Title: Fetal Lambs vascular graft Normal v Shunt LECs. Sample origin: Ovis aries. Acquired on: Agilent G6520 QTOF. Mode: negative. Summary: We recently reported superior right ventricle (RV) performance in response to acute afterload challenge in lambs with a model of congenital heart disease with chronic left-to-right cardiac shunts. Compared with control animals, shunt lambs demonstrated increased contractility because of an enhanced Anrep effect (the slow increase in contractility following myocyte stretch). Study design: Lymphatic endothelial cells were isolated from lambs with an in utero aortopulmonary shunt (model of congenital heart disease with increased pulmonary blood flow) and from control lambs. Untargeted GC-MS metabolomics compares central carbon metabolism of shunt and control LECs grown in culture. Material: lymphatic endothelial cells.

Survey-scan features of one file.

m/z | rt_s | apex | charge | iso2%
228.972 | 1098 | 8.6e2 | - | -
229.007 | 1098 | 8.5e2 | - | -
408.857 | 1099 | 1.2e3 | - | -
414.811 | 1099 | 8.7e2 | - | -
198.958 | 1099 | 8.4e2 | - | -
194.877 | 1100 | 1.5e3 | - | -
1018.089 | 1100 | 1.3e3 | 1 | -
410.848 | 1100 | 1.2e3 | - | -
414.818 | 1100 | 1.0e3 | - | -
425.092 | 1101 | 1.2e3 | - | -
192.880 | 1101 | 1.1e3 | - | -
196.877 | 1101 | 1.1e3 | - | -
781.029 | 1101 | 1.0e3 | - | -
753.564 | 1102 | 1.4e3 | - | -
373.970 | 1102 | 1.3e3 | - | -
842.024 | 1102 | 8.8e2 | - | -
276.952 | 1102 | 8.5e2 | - | -
657.971 | 1102 | 8.5e2 | - | -
408.010 | 1103 | 1.3e3 | - | -
241.973 | 1103 | 9.7e2 | - | -
426.019 | 1103 | 8.3e2 | - | -
134.045 | 1104 | 1.4e3 | - | -
679.964 | 1104 | 1.1e3 | - | -
236.998 | 1104 | 1.0e3 | - | -
272.956 | 1104 | 8.5e2 | - | -
820.041 | 1105 | 1.4e3 | 1 | -
1062.018 | 1105 | 8.3e2 | - | -
484.960 | 1106 | 1.3e3 | - | -
256.897 | 1106 | 1.2e3 | - | -
173.956 | 1106 | 1.1e3 | - | -
311.167 | 1106 | 8.5e2 | - | -
158.923 | 1106 | 8.3e2 | - | -
412.831 | 1108 | 9.8e2 | - | -
450.945 | 1109 | 1.1e3 | - | -
950.033 | 1110 | 1.3e3 | - | -
362.054 | 1110 | 1.1e3 | - | -
276.945 | 1110 | 1.0e3 | - | -
282.251 | 1111 | 1.3e3 | - | -
222.024 | 1111 | 8.6e2 | - | -
154.994 | 1112 | 1.6e3 | - | -
807.989 | 1112 | 1.4e3 | - | -
227.202 | 1112 | 1.1e3 | - | -
301.003 | 1112 | 9.7e2 | - | -
228.947 | 1113 | 1.7e3 | - | -
222.940 | 1113 | 1.4e3 | - | -
227.942 | 1113 | 9.7e2 | - | -
522.898 | 1113 | 9.3e2 | - | -
280.235 | 1113 | 8.2e2 | - | -
168.837 | 1113 | 8.1e2 | - | -
96.970 | 1114 | 1.4e3 | - | -
378.988 | 1114 | 1.4e3 | - | -
365.941 | 1114 | 1.2e3 | - | -
284.943 | 1114 | 8.6e2 | - | -
606.001 | 1115 | 1.5e3 | - | -
176.045 | 1115 | 9.4e2 | - | -
196.877 | 1116 | 1.1e3 | - | -
396.852 | 1116 | 1.1e3 | - | -
196.973 | 1117 | 1.8e3 | - | -
232.928 | 1117 | 1.3e3 | - | -
116.025 | 1117 | 8.1e2 | - | -
414.819 | 1118 | 9.2e2 | - | -
136.938 | 1119 | 1.8e3 | - | -
194.934 | 1119 | 1.1e3 | - | -
223.021 | 1119 | 8.3e2 | - | -
196.977 | 1120 | 1.6e3 | - | -
258.917 | 1120 | 1.4e3 | - | -
256.898 | 1120 | 1.2e3 | - | -
336.899 | 1120 | 1.1e3 | - | -
78.960 | 1120 | 9.3e2 | - | -
292.892 | 1120 | 8.7e2 | - | -
252.908 | 1121 | 1.2e3 | - | -
436.854 | 1121 | 1.1e3 | - | -
185.108 | 1122 | 9.9e2 | - | -
325.183 | 1123 | 9.9e2 | - | -
434.867 | 1123 | 9.2e2 | - | -
193.025 | 1124 | 1.6e3 | - | -
185.149 | 1124 | 8.5e2 | - | -
496.889 | 1125 | 1.6e3 | - | -
254.903 | 1125 | 1.4e3 | - | -
410.846 | 1125 | 1.3e3 | - | -
186.991 | 1125 | 9.2e2 | - | -
633.988 | 1126 | 1.3e3 | - | -
469.981 | 1127 | 1.5e3 | - | -
342.948 | 1127 | 1.2e3 | - | -
605.996 | 1128 | 1.5e3 | - | -
469.985 | 1128 | 1.4e3 | - | -
236.997 | 1128 | 9.9e2 | - | -
448.881 | 1128 | 8.2e2 | - | -
263.975 | 1129 | 1.3e3 | - | -
437.006 | 1130 | 1.6e3 | 2 | -
525.975 | 1130 | 1.5e3 | - | -
300.998 | 1130 | 9.5e2 | - | -
876.021 | 1130 | 8.6e2 | 1 | -
256.236 | 1131 | 1.1e3 | - | -
436.053 | 1131 | 9.6e2 | - | -
488.976 | 1131 | 8.7e2 | - | -
954.984 | 1132 | 1.4e3 | - | -
691.974 | 1132 | 1.4e3 | - | -
366.931 | 1132 | 8.9e2 | - | -
581.974 | 1132 | 8.9e2 | - | -
